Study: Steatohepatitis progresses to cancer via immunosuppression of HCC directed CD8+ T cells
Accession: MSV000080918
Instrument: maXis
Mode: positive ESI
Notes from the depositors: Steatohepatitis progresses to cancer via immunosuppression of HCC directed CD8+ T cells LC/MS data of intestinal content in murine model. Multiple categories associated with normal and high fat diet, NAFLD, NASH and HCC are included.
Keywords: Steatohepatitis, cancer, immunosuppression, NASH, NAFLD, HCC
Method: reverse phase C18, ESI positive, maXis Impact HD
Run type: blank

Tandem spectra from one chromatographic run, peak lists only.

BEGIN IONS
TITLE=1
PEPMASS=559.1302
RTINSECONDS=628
559.1275 999
556.3951 64
522.1436 99
513.9628 88
459.3965 104
447.9347 64
446.7762 85
446.1266 75
439.1713 88
422.7895 69
412.4321 64
373.1025 96
372.0974 107
346.8315 69
336.1952 77
319.8456 69
308.9434 64
286.0069 134
226.0540 83
209.0287 67
196.0080 72
101.0704 64
END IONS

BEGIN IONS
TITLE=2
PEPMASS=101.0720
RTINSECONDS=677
101.0731 999
98.0085 206
89.0037 170
80.9981 122
END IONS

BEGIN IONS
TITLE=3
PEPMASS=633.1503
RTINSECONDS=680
633.1513 999
448.1476 32
448.1139 34
447.1202 70
445.1080 38
374.0842 37
373.0987 137
373.0402 43
372.1029 52
357.0560 72
356.0955 61
302.0638 45
301.0658 40
299.0671 32
298.9912 32
287.0030 40
266.9977 43
235.1540 35
227.0414 63
226.0384 36
225.0581 93
164.0781 31
END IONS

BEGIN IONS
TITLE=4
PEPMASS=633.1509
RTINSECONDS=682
633.1481 999
630.4059 42
447.1142 52
375.0754 39
374.0977 86
373.1001 178
372.1013 139
371.1031 85
360.0426 38
357.0624 144
356.0726 46
302.0566 46
299.0644 40
298.0802 47
297.0759 46
286.0081 72
285.0073 41
251.1287 38
226.0481 86
225.0635 44
223.0655 99
117.0893 39
END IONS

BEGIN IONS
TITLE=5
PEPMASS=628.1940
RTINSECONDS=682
447.1423 159
446.1130 99
445.1211 185
429.0836 89
374.0954 87
373.1000 109
372.1035 222
371.1013 999
359.0264 132
357.0648 173
356.0659 146
355.0687 342
339.0384 150
300.0705 109
299.0607 482
285.0094 274
281.0512 235
239.0862 86
227.0269 89
225.0422 399
224.0616 165
223.0627 501
END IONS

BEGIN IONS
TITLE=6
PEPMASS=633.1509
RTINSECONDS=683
633.1482 999
631.3931 66
611.0558 41
585.8226 40
551.6539 56
468.3044 45
462.8706 43
374.1033 84
373.0971 208
372.0996 68
371.0973 106
299.0626 45
286.0023 58
282.0706 38
276.8855 41
227.0482 60
227.0268 39
225.0356 91
224.0641 49
223.0602 50
150.0459 40
147.0646 43
END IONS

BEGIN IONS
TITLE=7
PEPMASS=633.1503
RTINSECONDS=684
633.1501 999
631.4324 113
505.7788 59
496.9977 59
447.1072 65
385.4061 73
373.1126 99
362.0145 93
357.0647 146
347.1763 67
342.9928 61
337.1622 69
299.0511 89
298.0786 67
287.0027 81
241.0688 67
234.9773 73
226.0425 93
225.0421 55
184.8855 79
175.0346 55
151.0486 57
END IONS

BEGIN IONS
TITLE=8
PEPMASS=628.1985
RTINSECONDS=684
488.7884 129
446.1221 108
445.1198 315
429.0851 234
374.0728 123
373.1007 156
372.1266 108
371.0991 999
362.0190 108
359.0236 249
356.0699 264
355.0670 462
300.0647 105
299.0602 282
284.9995 123
283.0443 138
281.0509 180
267.0053 108
225.0459 327
224.0658 99
223.0643 195
197.0456 120
END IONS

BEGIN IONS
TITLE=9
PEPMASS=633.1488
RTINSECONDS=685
633.1508 999
631.3829 46
595.0057 53
593.5634 51
582.5365 64
579.0555 57
536.2639 48
465.3134 80
458.9013 48
373.0999 186
372.0996 96
371.1001 181
357.0597 51
299.0608 122
285.0118 75
235.1537 59
223.0453 55
188.0690 50
185.9003 59
151.0457 62
149.0460 89
147.0076 44
END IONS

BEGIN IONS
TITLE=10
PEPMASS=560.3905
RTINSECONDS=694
560.3900 999
558.4323 58
558.3738 172
557.4707 92
557.4170 130
554.7556 49
500.3664 238
446.7132 62
439.7753 55
331.1941 49
282.9026 47
236.1283 47
229.1930 47
218.9100 49
191.0185 45
190.1229 53
184.0699 53
179.0081 68
175.0111 70
166.9807 45
162.1308 60
158.9798 53
END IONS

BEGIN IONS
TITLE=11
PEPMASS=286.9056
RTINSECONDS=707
285.2943 999
285.1463 118
285.0460 162
281.8963 118
279.9037 192
264.8855 118
263.8893 463
261.8939 379
256.8925 276
250.8916 89
245.1323 123
243.8780 157
242.8437 113
235.8942 162
234.9016 157
233.8926 276
228.8985 108
222.8603 89
220.8732 89
203.8894 236
201.8898 89
170.9030 118
END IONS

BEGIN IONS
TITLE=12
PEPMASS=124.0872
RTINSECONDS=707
124.0879 999
113.1246 32
END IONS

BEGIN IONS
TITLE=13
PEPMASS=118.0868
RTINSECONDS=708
118.0875 999
101.0606 52
END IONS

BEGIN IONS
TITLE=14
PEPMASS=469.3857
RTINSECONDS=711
469.3870 999
467.5280 115
467.4749 35
466.5304 327
425.7283 32
420.3606 63
384.7057 35
374.9178 32
352.7982 35
349.8171 34
299.1260 32
298.8542 31
284.8192 57
280.2017 51
277.8658 29
269.8577 32
202.1527 29
184.8949 71
168.9832 45
119.0872 40
107.9658 31
80.9256 35
END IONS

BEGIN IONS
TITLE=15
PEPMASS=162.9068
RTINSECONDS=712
162.9061 999
157.9859 144
152.9989 127
134.9903 148
116.9714 51
105.0489 119
END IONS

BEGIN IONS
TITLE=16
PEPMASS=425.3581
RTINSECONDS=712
425.3642 999
382.7408 56
380.8320 58
379.2063 52
378.8149 42
366.1709 39
365.7789 44
353.8696 40
345.8133 48
334.8176 46
310.8370 46
301.9314 67
292.1036 37
284.8312 85
279.1036 39
187.0140 48
184.8910 44
182.9483 50
175.0361 54
165.1063 50
162.9031 39
162.0427 37
END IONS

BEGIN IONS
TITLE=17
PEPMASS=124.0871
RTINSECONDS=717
124.0873 999
96.0438 15
END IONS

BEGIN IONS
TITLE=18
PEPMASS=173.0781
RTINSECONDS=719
173.0767 999
151.9364 115
130.0630 239
END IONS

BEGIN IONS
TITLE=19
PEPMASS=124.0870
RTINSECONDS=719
124.0865 999
83.0613 22
END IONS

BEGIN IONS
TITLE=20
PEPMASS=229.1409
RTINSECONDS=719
229.1392 999
204.9628 45
189.1124 66
188.9491 80
188.1102 83
186.9857 114
186.9482 69
186.9127 80
185.8889 73
184.8896 135
182.9714 114
181.9674 83
163.9653 108
160.9709 108
159.9649 97
158.9600 66
131.0844 90
118.9679 108
115.9596 69
END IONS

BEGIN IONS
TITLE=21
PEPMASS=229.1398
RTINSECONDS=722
229.1400 999
198.1026 67
189.1014 60
186.9800 117
184.8856 70
178.0484 63
172.0876 77
164.0749 40
163.0015 94
158.9487 110
146.0989 74
120.9670 67
86.0964 90
80.9482 74
END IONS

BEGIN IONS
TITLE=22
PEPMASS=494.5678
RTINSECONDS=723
494.5654 999
492.5513 25
492.3858 27
492.1064 35
464.7491 33
452.7639 29
441.8392 33
428.7411 31
406.7401 33
369.6702 30
347.7749 25
336.8007 29
307.2551 44
307.1216 37
293.8049 26
287.8302 25
284.8133 50
265.2539 29
188.0350 48
185.8851 44
184.8851 29
145.0267 27
END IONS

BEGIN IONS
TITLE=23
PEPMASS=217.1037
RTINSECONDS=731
217.1065 999
215.0840 70
206.0809 170
201.0637 79
192.9666 62
173.0895 79
171.9479 112
153.9364 100
151.9371 236
136.0577 46
135.9272 70
98.9542 91
80.9486 282
END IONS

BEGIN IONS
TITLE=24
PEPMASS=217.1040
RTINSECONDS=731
217.1046 999
201.8623 64
199.1387 66
194.9662 46
174.9591 69
169.9479 46
157.0810 82
151.9370 74
148.9353 49
146.1105 74
146.0687 43
143.9610 77
135.9275 82
115.9639 133
80.9507 74
END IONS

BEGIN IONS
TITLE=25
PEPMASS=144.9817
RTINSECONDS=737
144.9808 695
135.9648 77
124.0764 70
123.9625 150
121.9650 999
119.9747 171
115.9564 185
85.0387 161
END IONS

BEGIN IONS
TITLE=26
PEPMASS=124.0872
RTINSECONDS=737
124.0878 999
96.0428 8
END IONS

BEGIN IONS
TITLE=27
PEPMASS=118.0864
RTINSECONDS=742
118.0872 999
117.9669 56
117.7824 46
116.9669 169
END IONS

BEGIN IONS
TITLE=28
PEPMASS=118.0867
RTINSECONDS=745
118.0869 999
94.9431 40
END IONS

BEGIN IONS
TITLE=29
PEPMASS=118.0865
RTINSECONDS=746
118.0863 999
101.0648 59
END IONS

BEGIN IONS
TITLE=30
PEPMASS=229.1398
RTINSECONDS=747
229.1407 999
189.1134 50
188.9034 85
185.8889 74
184.8903 195
183.1196 89
169.0772 85
163.9656 50
117.9841 120
91.9861 120
90.9757 106
80.9481 89
END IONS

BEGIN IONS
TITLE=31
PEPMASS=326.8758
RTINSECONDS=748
320.2383 138
312.8282 109
284.9133 283
282.8973 138
281.9015 239
279.9048 522
265.8855 101
263.8890 429
261.8977 999
256.8893 324
251.9041 125
243.8846 380
235.8921 239
233.9012 324
228.8975 186
221.8804 101
217.8848 101
210.8634 113
158.9650 542
137.0589 105
118.9698 154
90.9806 105
END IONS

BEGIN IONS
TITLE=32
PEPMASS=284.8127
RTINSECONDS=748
284.8131 149
283.1504 121
281.9014 149
280.9221 101
279.9033 963
279.8424 105
263.8838 222
262.8927 205
261.8948 999
256.8870 161
245.8745 165
244.8836 234
243.8825 290
240.8703 93
233.9031 274
228.8972 234
216.9275 141
215.8852 93
210.8822 226
187.0983 105
135.1149 97
109.1005 101
END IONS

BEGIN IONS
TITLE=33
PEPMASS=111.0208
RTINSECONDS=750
109.0189 696
106.0153 536
101.0109 320
100.0160 386
98.0081 138
97.0477 121
97.0096 999
92.0451 182
88.0076 149
END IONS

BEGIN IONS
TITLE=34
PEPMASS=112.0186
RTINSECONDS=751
110.0163 263
109.0195 154
107.0137 192
106.0143 647
102.9569 128
101.0100 256
100.0141 448
98.9967 211
98.0103 237
97.0096 999
89.0032 596
88.0032 166
84.9971 154
END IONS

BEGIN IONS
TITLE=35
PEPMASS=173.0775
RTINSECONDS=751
173.0773 999
133.9266 100
132.0656 50
131.0849 75
130.0582 331
END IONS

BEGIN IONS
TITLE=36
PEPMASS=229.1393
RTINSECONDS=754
229.1400 999
204.9569 54
189.1079 116
186.9658 43
184.8967 105
163.9681 67
149.0731 54
137.9639 78
108.0400 59
81.0705 81
80.9510 65
END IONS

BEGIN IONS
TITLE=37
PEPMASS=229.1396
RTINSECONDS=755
229.1408 999
227.1974 59
204.9949 55
200.9394 46
200.1022 48
190.9110 55
186.9808 63
184.8918 50
177.9532 48
163.9632 89
162.9035 39
149.0716 120
129.9704 27
115.0106 32
83.0611 48
END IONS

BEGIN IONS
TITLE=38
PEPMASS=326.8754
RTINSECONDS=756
325.2466 132
311.2882 115
284.9127 255
282.9048 102
279.9055 999
265.1335 102
263.8891 349
263.2189 94
261.8931 412
258.8834 106
245.8925 111
245.8763 98
243.8813 255
240.8798 128
234.8971 102
228.8906 111
220.9000 102
220.8743 230
210.8855 111
202.8657 102
158.9726 208
90.9767 140
END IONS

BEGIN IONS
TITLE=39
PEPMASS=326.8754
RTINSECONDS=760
305.6858 141
286.9087 122
284.9078 278
281.8999 146
279.9016 249
263.8954 210
262.8982 190
261.8914 999
257.8791 146
256.8931 122
245.8804 161
244.8882 273
244.1165 117
243.8842 122
233.8994 180
215.8937 205
212.8790 122
210.8795 224
184.8821 102
158.9641 482
117.9576 117
90.9778 400
END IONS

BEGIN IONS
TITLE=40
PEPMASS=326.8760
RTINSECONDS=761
311.3256 108
285.8105 116
284.9044 224
279.8983 369
263.8840 195
261.8960 999
252.9100 104
244.8820 158
243.8819 282
235.8951 195
233.8937 240
230.8761 112
220.8683 195
215.8938 182
210.8870 232
188.9138 162
184.8867 112
184.2151 145
176.9787 162
176.0900 104
107.9661 108
90.9775 303
END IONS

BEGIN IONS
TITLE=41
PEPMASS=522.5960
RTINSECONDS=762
522.5965 999
521.0897 23
520.7210 22
520.6016 25
520.5157 23
513.3404 26
453.9718 20
432.7057 20
358.8027 20
352.7967 22
334.9329 26
305.2593 20
254.8439 21
244.9753 21
226.9476 37
226.9289 22
209.9094 23
190.9011 76
188.8918 24
184.8862 46
184.0707 23
158.9503 20
END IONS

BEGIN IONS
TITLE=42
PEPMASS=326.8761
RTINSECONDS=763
284.9055 399
284.8282 179
281.8945 318
279.8999 614
263.8901 215
261.8925 999
245.8753 134
244.8835 107
243.8824 515
235.8994 157
233.8980 211
230.8741 220
228.8936 161
210.8820 336
192.8696 107
191.8969 107
162.9075 125
158.9650 296
148.0944 134
131.9584 121
117.9595 148
90.9799 515
END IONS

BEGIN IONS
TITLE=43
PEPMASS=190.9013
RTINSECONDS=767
190.9017 999
175.0958 259
150.0940 351
149.9268 333
146.0961 481
132.0748 462
125.0754 296
123.9719 204
END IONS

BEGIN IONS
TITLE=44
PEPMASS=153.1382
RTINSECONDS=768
153.1392 999
107.0533 60
END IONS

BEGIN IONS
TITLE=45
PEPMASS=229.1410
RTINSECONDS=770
229.1421 999
225.0004 37
202.1323 49
199.1006 51
191.1889 25
186.9816 25
185.8872 36
184.8856 276
182.8900 34
171.0955 54
163.9674 46
163.8954 54
149.0699 46
144.9900 61
142.9902 52
119.9742 69
92.9853 32
90.9760 49
83.0607 42
END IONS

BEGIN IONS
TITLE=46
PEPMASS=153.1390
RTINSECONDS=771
153.1405 999
137.0867 77
126.0675 65
112.9381 60
END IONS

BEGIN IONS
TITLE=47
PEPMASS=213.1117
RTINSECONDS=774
213.1113 999
185.0781 99
173.0922 125
170.0943 90
138.0614 90
130.0862 336
129.0410 72
END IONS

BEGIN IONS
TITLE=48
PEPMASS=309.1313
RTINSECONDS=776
309.1269 999
307.1940 70
293.0722 101
290.2716 81
271.2939 101
242.8454 85
238.0545 70
229.0588 58
226.9549 77
217.1585 163
217.0389 105
167.9324 66
151.0084 97
149.0829 93
140.9588 85
136.1263 124
126.0520 143
90.9753 228
END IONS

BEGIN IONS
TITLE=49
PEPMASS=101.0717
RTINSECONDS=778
101.0721 999
100.1135 31
100.0773 196
100.0146 40
END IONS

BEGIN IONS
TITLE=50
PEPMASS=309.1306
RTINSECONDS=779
309.1310 999
296.8639 127
275.2083 166
266.8855 108
184.8835 103
140.0697 108
111.0777 108
108.8470 54
90.9760 186
82.9413 73
END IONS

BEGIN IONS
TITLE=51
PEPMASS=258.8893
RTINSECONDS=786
257.1628 83
244.8904 98
244.1244 116
241.0965 87
214.1585 62
197.0824 65
132.9291 116
120.9865 65
103.0544 87
90.9769 999
END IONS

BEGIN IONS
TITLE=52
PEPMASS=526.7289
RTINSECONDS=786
524.6514 55
524.6034 236
524.5658 44
524.3639 63
523.6021 770
520.4858 51
446.7009 97
358.8062 84
352.8081 55
342.7767 57
310.8447 86
286.8187 61
272.0476 42
232.9012 51
226.9524 46
208.9154 92
197.0094 67
192.0712 46
191.8978 88
190.9001 999
162.9087 53
77.0062 61
END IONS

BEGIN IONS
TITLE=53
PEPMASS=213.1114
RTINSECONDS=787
213.1095 999
211.1688 66
196.1097 104
172.0703 50
131.9988 141
131.0836 133
125.9601 79
END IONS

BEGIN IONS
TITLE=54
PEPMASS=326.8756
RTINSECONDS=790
325.2160 102
287.1160 120
284.9051 226
284.8059 171
281.2420 102
281.0972 120
279.9520 139
279.9036 365
263.8868 157
261.8948 999
245.8752 211
243.8891 128
233.8968 241
230.8723 233
221.8892 106
217.8836 117
192.8724 102
190.9055 102
184.8829 113
158.9628 747
97.0634 117
90.9781 601
END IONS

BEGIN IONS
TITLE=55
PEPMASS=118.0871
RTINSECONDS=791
118.0866 999
92.9879 139
END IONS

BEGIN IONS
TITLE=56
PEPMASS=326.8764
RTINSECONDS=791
325.0938 162
279.9032 446
263.8874 509
263.2292 132
261.8947 999
258.8864 137
255.9103 113
243.8960 186
243.8757 142
235.8932 206
234.9002 127
233.9024 176
220.8678 264
215.8840 108
213.1859 113
210.8881 171
206.0187 142
161.0152 142
159.9659 122
158.9655 372
90.9777 416
90.0618 113
END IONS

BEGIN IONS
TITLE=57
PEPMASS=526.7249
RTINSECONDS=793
524.8701 78
524.6021 384
523.5964 999
523.4561 71
486.9651 48
457.1925 90
410.7552 50
410.7259 52
393.6578 76
359.8141 59
320.7746 67
310.8773 59
283.2606 63
209.9081 82
208.9098 92
192.9009 52
191.8968 55
190.9012 625
188.9109 57
158.9633 61
150.0174 50
101.0708 61
END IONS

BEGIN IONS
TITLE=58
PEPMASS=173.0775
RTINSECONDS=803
173.0787 999
151.9430 62
134.0757 69
133.9269 167
131.0562 72
130.0611 118
110.0919 46
98.0690 85
END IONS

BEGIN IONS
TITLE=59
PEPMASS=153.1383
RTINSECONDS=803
153.1393 999
113.1063 91
END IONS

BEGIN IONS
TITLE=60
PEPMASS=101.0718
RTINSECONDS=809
101.0716 999
100.0762 78
END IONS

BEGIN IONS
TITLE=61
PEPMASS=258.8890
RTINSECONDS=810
257.1494 118
257.1246 89
235.8960 45
211.0968 67
210.9081 70
198.1023 76
161.1239 70
112.0371 54
109.1040 105
105.0035 51
90.9778 999
END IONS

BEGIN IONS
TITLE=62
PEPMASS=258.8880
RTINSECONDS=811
257.1152 140
243.8892 34
238.8783 116
235.8941 44
213.1180 83
212.1019 49
189.8146 65
117.9584 57
90.9775 999
END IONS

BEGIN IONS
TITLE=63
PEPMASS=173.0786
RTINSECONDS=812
173.0773 999
133.9317 71
131.0653 125
END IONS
